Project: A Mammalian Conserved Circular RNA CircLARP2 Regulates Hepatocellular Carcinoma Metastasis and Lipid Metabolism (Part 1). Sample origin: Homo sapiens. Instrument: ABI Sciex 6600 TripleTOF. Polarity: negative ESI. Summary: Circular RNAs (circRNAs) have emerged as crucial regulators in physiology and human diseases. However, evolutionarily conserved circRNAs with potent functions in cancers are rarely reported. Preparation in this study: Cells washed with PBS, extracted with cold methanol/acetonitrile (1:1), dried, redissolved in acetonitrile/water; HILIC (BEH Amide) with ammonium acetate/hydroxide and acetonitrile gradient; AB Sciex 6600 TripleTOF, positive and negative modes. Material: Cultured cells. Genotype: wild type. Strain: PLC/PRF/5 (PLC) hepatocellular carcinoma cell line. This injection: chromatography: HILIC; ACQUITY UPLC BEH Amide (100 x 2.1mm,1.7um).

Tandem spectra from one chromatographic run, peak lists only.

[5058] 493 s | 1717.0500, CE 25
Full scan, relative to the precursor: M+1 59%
[859.5172,11]
[858.5244,86]
[857.5222,100]
[553.2818,16]
[417.0122,12]
[391.2310,17]
[303.2350,31]
[255.2347,26]
[241.0131,23]
[152.9963,14]

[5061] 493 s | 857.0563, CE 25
[571.2909,9]
[553.2805,36]
[391.2275,49]
[303.2341,100]
[297.0382,13]
[255.2338,87]
[241.0126,87]
[223.0014,23]
[152.9955,27]
[78.9581,11]

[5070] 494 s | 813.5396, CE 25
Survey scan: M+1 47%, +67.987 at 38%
[685.5311,8]
[631.2085,5]
[374.3918,5]
[338.4209,5]
[317.7369,5]
[272.2442,5]
[253.2180,5]
[249.2179,5]
[208.9101,5]
[112.9849,100]

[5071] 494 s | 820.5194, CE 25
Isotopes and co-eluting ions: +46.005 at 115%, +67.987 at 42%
[719.4760,29]
[391.2285,55]
[328.2391,18]
[327.2317,21]
[319.3062,19]
[310.8413,19]
[281.2496,49]
[255.2336,100]
[253.2195,47]
[152.9957,49]

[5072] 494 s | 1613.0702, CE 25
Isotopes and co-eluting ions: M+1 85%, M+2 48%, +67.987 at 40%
[883.5381,100]
[857.5194,5]
[579.2973,7]
[417.2403,9]
[303.2345,20]
[281.2506,26]
[241.0117,22]
[206.7096,5]
[152.9953,6]
[78.9581,7]

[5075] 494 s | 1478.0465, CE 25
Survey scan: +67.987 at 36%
[1084.8885,5]
[714.5114,33]
[688.4930,34]
[522.2328,4]
[301.9036,8]
[253.2183,100]
[227.2014,18]
[220.8044,4]
[199.7943,4]
[94.8586,4]

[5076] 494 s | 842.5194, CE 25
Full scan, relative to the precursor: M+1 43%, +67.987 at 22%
[253.2184,2]
[112.9849,100]

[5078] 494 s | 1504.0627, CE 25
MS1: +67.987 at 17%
[958.9140,3]
[774.5316,4]
[714.5106,51]
[478.2963,3]
[339.6475,3]
[253.2181,100]
[240.2923,2]
[186.7453,2]
[125.4602,2]
[123.4767,2]

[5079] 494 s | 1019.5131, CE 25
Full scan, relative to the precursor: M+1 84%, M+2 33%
[883.5411,100]
[727.1284,8]
[579.2951,12]
[417.2433,10]
[303.2330,22]
[281.2495,22]
[241.0123,18]
[170.1022,8]

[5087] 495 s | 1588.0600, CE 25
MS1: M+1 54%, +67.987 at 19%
[884.5414,100]
[883.5403,81]
[858.5273,61]
[857.5219,47]
[303.2336,49]
[281.2498,32]
[255.2341,16]
[241.0124,53]
[152.9956,15]
[78.9582,19]

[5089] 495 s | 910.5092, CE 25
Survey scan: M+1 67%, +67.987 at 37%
[241.0122,6]
[180.9733,14]
[112.9849,100]

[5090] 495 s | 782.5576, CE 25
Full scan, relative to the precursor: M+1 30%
[722.5347,44]
[255.2339,100]
[253.2177,25]
[152.9956,5]
[139.8897,5]
[122.9756,6]

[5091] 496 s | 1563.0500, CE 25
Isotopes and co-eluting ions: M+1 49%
[1180.3468,13]
[1156.9956,13]
[1134.2104,13]
[833.5198,100]
[678.0256,12]
[417.2444,23]
[281.2490,37]
[253.2185,20]
[241.0130,20]
[213.9251,37]

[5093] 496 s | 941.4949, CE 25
[883.5453,100]
[767.0470,21]
[417.2427,18]
[331.8357,18]
[324.3923,19]
[303.2355,21]
[281.2501,30]
[241.0129,25]
[222.9976,17]
[150.9900,16]

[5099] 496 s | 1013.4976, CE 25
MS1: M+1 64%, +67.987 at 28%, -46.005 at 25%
[703.2532,9]
[681.2577,21]
[657.2341,10]
[635.2532,11]
[417.0136,100]
[399.0027,42]
[371.0079,14]
[342.9779,7]
[324.9655,8]
[236.9494,25]

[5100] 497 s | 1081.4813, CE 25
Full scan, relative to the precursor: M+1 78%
[703.2424,35]
[439.3907,29]
[417.0148,82]
[399.0051,33]
[392.9524,51]
[324.9656,100]
[301.9019,45]
[255.8295,24]
[236.9480,31]

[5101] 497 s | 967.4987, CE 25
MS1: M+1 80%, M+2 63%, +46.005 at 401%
[883.5374,27]
[853.3132,15]
[681.2665,14]
[635.2528,17]
[549.2214,14]
[417.0132,100]
[399.0034,37]
[371.0081,17]
[303.2330,15]
[236.9485,21]

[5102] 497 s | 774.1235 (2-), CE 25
[714.5113,57]
[478.2967,5]
[253.2181,100]

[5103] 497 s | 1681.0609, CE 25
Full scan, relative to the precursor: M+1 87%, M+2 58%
[884.5381,6]
[883.7289,6]
[883.5380,100]
[792.7792,4]
[579.2950,5]
[417.2425,7]
[303.2350,17]
[281.2499,12]
[241.0137,12]
[78.9586,5]

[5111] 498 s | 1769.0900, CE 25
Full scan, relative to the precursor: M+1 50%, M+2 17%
[884.5408,100]
[883.5365,96]
[579.2970,10]
[417.2431,13]
[303.2348,32]
[281.2493,38]
[241.0126,40]
[223.0024,9]
[152.9956,10]
[78.9582,12]

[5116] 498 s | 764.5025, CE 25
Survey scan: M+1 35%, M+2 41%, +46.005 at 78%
[714.5106,9]
[478.2947,8]
[329.2498,29]
[303.2342,100]
[279.2346,3]
[259.2440,6]
[253.2182,94]
[227.2021,18]
[224.0696,6]
[168.0426,8]

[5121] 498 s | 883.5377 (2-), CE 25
[883.5381,100]
[580.3012,9]
[579.2970,17]
[417.2427,19]
[304.2375,13]
[303.2340,43]
[281.2497,44]
[241.0126,46]
[223.0017,12]
[152.9955,14]

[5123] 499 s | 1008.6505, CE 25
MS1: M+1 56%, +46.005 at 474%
[1008.6599,74]
[684.5438,45]
[221.0669,79]
[179.0556,100]
[161.0453,72]
[143.0343,47]
[119.0342,28]
[113.0237,49]
[101.0234,87]
[89.0235,89]

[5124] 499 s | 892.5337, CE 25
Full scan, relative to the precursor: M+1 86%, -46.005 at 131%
[577.4858,7]
[498.3125,9]
[474.5714,7]
[423.0614,8]
[420.2107,8]
[343.3050,8]
[311.6943,7]
[214.2651,10]
[112.9851,100]

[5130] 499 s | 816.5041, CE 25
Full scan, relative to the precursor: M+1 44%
[729.4322,5]
[611.3206,4]
[281.2487,7]
[280.2368,6]
[229.8087,4]
[112.9850,100]
[86.0698,4]
[82.9879,3]

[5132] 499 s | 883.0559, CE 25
[597.3067,10]
[579.2960,38]
[417.2427,45]
[303.2342,97]
[297.0392,15]
[281.2497,100]
[241.0126,96]
[223.0016,23]
[152.9957,26]
[78.9582,14]

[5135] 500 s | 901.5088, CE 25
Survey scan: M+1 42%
[833.5177,100]
[411.1430,11]
[391.2294,16]
[380.7128,11]
[281.2520,14]
[255.2344,20]
[253.2154,17]
[241.0125,25]
[206.8099,11]
[124.1419,11]

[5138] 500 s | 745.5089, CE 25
[745.5097,2]
[685.5318,100]
[281.2491,8]
[279.2341,2]
[253.2178,2]
[168.0429,22]
[152.9956,2]
[78.9582,6]

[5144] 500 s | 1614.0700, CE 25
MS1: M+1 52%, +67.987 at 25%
[884.5415,100]
[883.5395,81]
[579.2925,12]
[417.2421,15]
[304.2376,11]
[303.2344,33]
[282.2538,10]
[281.2488,32]
[241.0127,31]
[78.9581,9]

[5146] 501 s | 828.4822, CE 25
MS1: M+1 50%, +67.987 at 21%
[760.4968,56]
[450.2643,17]
[327.2344,100]
[301.9019,5]
[283.2443,41]
[253.2181,70]
[140.0114,9]
